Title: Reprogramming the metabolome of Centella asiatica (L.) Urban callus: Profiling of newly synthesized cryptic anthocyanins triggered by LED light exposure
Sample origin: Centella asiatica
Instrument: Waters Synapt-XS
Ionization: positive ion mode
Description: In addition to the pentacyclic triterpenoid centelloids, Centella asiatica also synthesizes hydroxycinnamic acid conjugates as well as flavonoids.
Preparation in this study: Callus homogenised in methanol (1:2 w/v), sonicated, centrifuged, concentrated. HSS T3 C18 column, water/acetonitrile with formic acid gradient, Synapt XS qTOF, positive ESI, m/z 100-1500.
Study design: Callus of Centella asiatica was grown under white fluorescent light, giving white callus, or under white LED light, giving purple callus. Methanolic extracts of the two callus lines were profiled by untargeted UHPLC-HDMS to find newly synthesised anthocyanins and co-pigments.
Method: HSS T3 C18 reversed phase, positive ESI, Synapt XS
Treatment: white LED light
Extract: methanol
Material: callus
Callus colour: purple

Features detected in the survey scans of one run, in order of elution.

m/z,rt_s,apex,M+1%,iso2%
280.125,527,2.7e2,-,-
352.197,528,2.1e2,-,-
280.121,528,2.7e2,-,-
389.181,528,2.6e2,-,-
243.134,529,6.8e2,-,-
567.330,529,5.2e2,24,16
568.327,529,2.1e2,39,-
372.227,529,4.2e2,30,-
187.143,529,2.9e2,-,-
418.234,530,2.1e2,-,-
295.122,530,2.7e2,-,-
445.210,530,5.5e2,41,-
290.167,531,4.1e2,-,-
290.111,531,2.8e2,-,-
417.179,531,2.5e2,41,-
230.162,531,2.1e2,-,-
290.171,531,3.6e2,-,-
280.122,531,3.7e2,-,-
290.116,532,2.2e2,-,-
415.187,532,2.5e2,-,-
415.161,532,2.3e2,-,-
187.146,532,2.0e2,-,-
224.151,532,3.1e2,-,-
325.136,533,6.3e2,-,-
381.213,533,2.7e2,-,-
846.392,533,2.3e2,-,-
472.190,534,2.6e2,-,-
476.351,534,5.2e2,-,-
171.166,534,3.1e2,-,-
437.234,535,3.4e2,-,-
493.237,535,5.1e2,28,-
343.181,535,2.8e2,-,-
194.137,535,2.6e2,-,-
354.319,535,2.4e2,-,-
459.226,536,6.3e2,-,-
533.235,536,4.9e2,-,-
528.282,536,2.7e2,-,-
234.139,536,2.2e2,-,-
224.150,537,3.3e2,-,-
531.198,537,2.1e2,-,-
